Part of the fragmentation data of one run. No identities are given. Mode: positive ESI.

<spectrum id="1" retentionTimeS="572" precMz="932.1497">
<peakList>
<p mz="932.1451" intensity="10000"/>
<p mz="930.6359" intensity="930"/>
<p mz="930.1679" intensity="999"/>
<p mz="929.6707" intensity="1864"/>
<p mz="929.1698" intensity="1191"/>
<p mz="928.6407" intensity="293"/>
<p mz="737.4993" intensity="261"/>
<p mz="680.4581" intensity="230"/>
<p mz="679.4561" intensity="333"/>
<p mz="563.3848" intensity="275"/>
<p mz="389.2497" intensity="206"/>
<p mz="331.2068" intensity="184"/>
<p mz="175.1332" intensity="216"/>
<p mz="117.0900" intensity="184"/>
</peakList>
</spectrum>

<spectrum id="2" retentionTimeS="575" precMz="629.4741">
<peakList>
<p mz="629.4736" intensity="8887"/>
<p mz="627.5079" intensity="1503"/>
<p mz="627.4663" intensity="1785"/>
<p mz="626.5070" intensity="2998"/>
<p mz="626.4634" intensity="1663"/>
<p mz="626.3667" intensity="343"/>
<p mz="625.4847" intensity="412"/>
<p mz="585.5363" intensity="435"/>
<p mz="514.2500" intensity="359"/>
<p mz="389.2607" intensity="412"/>
<p mz="318.1733" intensity="1030"/>
<p mz="317.1723" intensity="10000"/>
<p mz="175.1395" intensity="724"/>
<p mz="117.0886" intensity="389"/>
</peakList>
</spectrum>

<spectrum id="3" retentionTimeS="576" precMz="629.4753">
<peakList>
<p mz="629.4758" intensity="10000"/>
<p mz="627.5048" intensity="1841"/>
<p mz="627.4620" intensity="4580"/>
<p mz="627.3607" intensity="472"/>
<p mz="627.3181" intensity="425"/>
<p mz="626.4988" intensity="5098"/>
<p mz="626.4609" intensity="5791"/>
<p mz="626.4024" intensity="962"/>
<p mz="625.5017" intensity="833"/>
<p mz="318.1738" intensity="2340"/>
<p mz="317.1736" intensity="9194"/>
<p mz="248.1611" intensity="444"/>
<p mz="117.0931" intensity="490"/>
<p mz="87.0439" intensity="481"/>
</peakList>
</spectrum>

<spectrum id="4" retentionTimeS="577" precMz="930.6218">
<peakList>
<p mz="930.6183" intensity="10000"/>
<p mz="928.6458" intensity="1985"/>
<p mz="928.1382" intensity="3191"/>
<p mz="927.6807" intensity="499"/>
<p mz="927.6211" intensity="504"/>
<p mz="926.6677" intensity="446"/>
<p mz="908.6346" intensity="580"/>
<p mz="908.1168" intensity="532"/>
<p mz="907.6138" intensity="698"/>
<p mz="621.4214" intensity="511"/>
<p mz="563.3771" intensity="569"/>
<p mz="175.1355" intensity="735"/>
<p mz="117.0877" intensity="471"/>
<p mz="87.0449" intensity="2079"/>
</peakList>
</spectrum>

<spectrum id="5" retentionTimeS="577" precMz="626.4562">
<peakList>
<p mz="626.4568" intensity="10000"/>
<p mz="624.5096" intensity="363"/>
<p mz="623.5356" intensity="586"/>
<p mz="623.4574" intensity="356"/>
<p mz="622.4095" intensity="408"/>
<p mz="574.3974" intensity="526"/>
<p mz="317.1740" intensity="2314"/>
<p mz="315.1547" intensity="615"/>
<p mz="305.8556" intensity="393"/>
<p mz="302.2036" intensity="474"/>
<p mz="217.0818" intensity="348"/>
<p mz="200.1221" intensity="467"/>
<p mz="191.1806" intensity="401"/>
<p mz="175.1347" intensity="563"/>
</peakList>
</spectrum>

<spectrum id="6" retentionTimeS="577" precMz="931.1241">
<peakList>
<p mz="931.1229" intensity="10000"/>
<p mz="929.1481" intensity="1788"/>
<p mz="928.6418" intensity="2400"/>
<p mz="928.1465" intensity="2236"/>
<p mz="927.7303" intensity="280"/>
<p mz="927.6735" intensity="301"/>
<p mz="908.6149" intensity="350"/>
<p mz="908.1129" intensity="643"/>
<p mz="907.6196" intensity="778"/>
<p mz="792.6014" intensity="244"/>
<p mz="200.1239" intensity="210"/>
<p mz="117.0926" intensity="376"/>
<p mz="87.0438" intensity="1161"/>
<p mz="81.0315" intensity="244"/>
</peakList>
</spectrum>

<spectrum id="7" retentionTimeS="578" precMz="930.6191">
<peakList>
<p mz="930.6193" intensity="10000"/>
<p mz="928.6457" intensity="2585"/>
<p mz="928.1415" intensity="2693"/>
<p mz="927.9955" intensity="190"/>
<p mz="926.6838" intensity="232"/>
<p mz="909.1242" intensity="273"/>
<p mz="908.6318" intensity="405"/>
<p mz="908.1232" intensity="676"/>
<p mz="907.6168" intensity="1332"/>
<p mz="795.5422" intensity="195"/>
<p mz="792.5958" intensity="290"/>
<p mz="203.1292" intensity="373"/>
<p mz="117.0911" intensity="224"/>
<p mz="87.0447" intensity="922"/>
</peakList>
</spectrum>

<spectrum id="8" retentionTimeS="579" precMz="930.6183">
<peakList>
<p mz="930.6199" intensity="10000"/>
<p mz="928.6489" intensity="2532"/>
<p mz="928.1446" intensity="2227"/>
<p mz="927.6614" intensity="335"/>
<p mz="909.6290" intensity="163"/>
<p mz="909.1254" intensity="243"/>
<p mz="908.6157" intensity="502"/>
<p mz="908.1166" intensity="692"/>
<p mz="907.6235" intensity="500"/>
<p mz="878.5936" intensity="204"/>
<p mz="203.1290" intensity="236"/>
<p mz="175.1325" intensity="175"/>
<p mz="145.0833" intensity="207"/>
<p mz="87.0446" intensity="746"/>
</peakList>
</spectrum>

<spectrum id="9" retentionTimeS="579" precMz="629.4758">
<peakList>
<p mz="629.4755" intensity="8364"/>
<p mz="627.4595" intensity="2469"/>
<p mz="626.5062" intensity="2128"/>
<p mz="626.4564" intensity="2830"/>
<p mz="625.4980" intensity="255"/>
<p mz="319.1848" intensity="466"/>
<p mz="318.1759" intensity="1306"/>
<p mz="317.1726" intensity="10000"/>
<p mz="257.1659" intensity="200"/>
<p mz="244.1663" intensity="295"/>
<p mz="203.1290" intensity="204"/>
<p mz="175.1346" intensity="273"/>
<p mz="117.0921" intensity="349"/>
<p mz="81.0319" intensity="287"/>
</peakList>
</spectrum>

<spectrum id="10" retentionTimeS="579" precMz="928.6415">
<peakList>
<p mz="928.6409" intensity="10000"/>
<p mz="926.6966" intensity="1241"/>
<p mz="926.1738" intensity="2126"/>
<p mz="925.7245" intensity="849"/>
<p mz="925.6649" intensity="2174"/>
<p mz="908.6197" intensity="1110"/>
<p mz="908.1165" intensity="3628"/>
<p mz="907.6164" intensity="4451"/>
<p mz="878.6010" intensity="1119"/>
<p mz="843.5757" intensity="1082"/>
<p mz="261.1698" intensity="1045"/>
<p mz="203.1292" intensity="1147"/>
<p mz="87.0449" intensity="4692"/>
<p mz="81.0315" intensity="1082"/>
</peakList>
</spectrum>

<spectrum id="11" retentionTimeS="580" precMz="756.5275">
<peakList>
<p mz="756.5287" intensity="10000"/>
<p mz="754.6039" intensity="732"/>
<p mz="754.5639" intensity="1079"/>
<p mz="754.0439" intensity="928"/>
<p mz="753.6065" intensity="1027"/>
<p mz="753.5211" intensity="381"/>
<p mz="737.5122" intensity="342"/>
<p mz="501.2991" intensity="316"/>
<p mz="411.3666" intensity="325"/>
<p mz="231.1969" intensity="325"/>
<p mz="173.1510" intensity="299"/>
<p mz="115.1118" intensity="329"/>
<p mz="87.0430" intensity="399"/>
<p mz="81.0305" intensity="403"/>
</peakList>
</spectrum>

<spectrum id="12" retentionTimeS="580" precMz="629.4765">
<peakList>
<p mz="629.4749" intensity="10000"/>
<p mz="627.5092" intensity="1204"/>
<p mz="627.4581" intensity="1464"/>
<p mz="626.5022" intensity="2959"/>
<p mz="625.5093" intensity="310"/>
<p mz="319.1819" intensity="306"/>
<p mz="318.1774" intensity="981"/>
<p mz="317.1728" intensity="6035"/>
<p mz="244.1676" intensity="563"/>
<p mz="200.1184" intensity="275"/>
<p mz="175.1355" intensity="373"/>
<p mz="99.0834" intensity="271"/>
<p mz="87.0433" intensity="848"/>
<p mz="81.0301" intensity="338"/>
</peakList>
</spectrum>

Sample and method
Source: Homo sapiens
MS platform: maXis
Study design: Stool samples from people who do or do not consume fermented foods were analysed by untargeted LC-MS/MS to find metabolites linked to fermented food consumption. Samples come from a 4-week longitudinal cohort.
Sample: material: feces
Study: Danone fermentation study
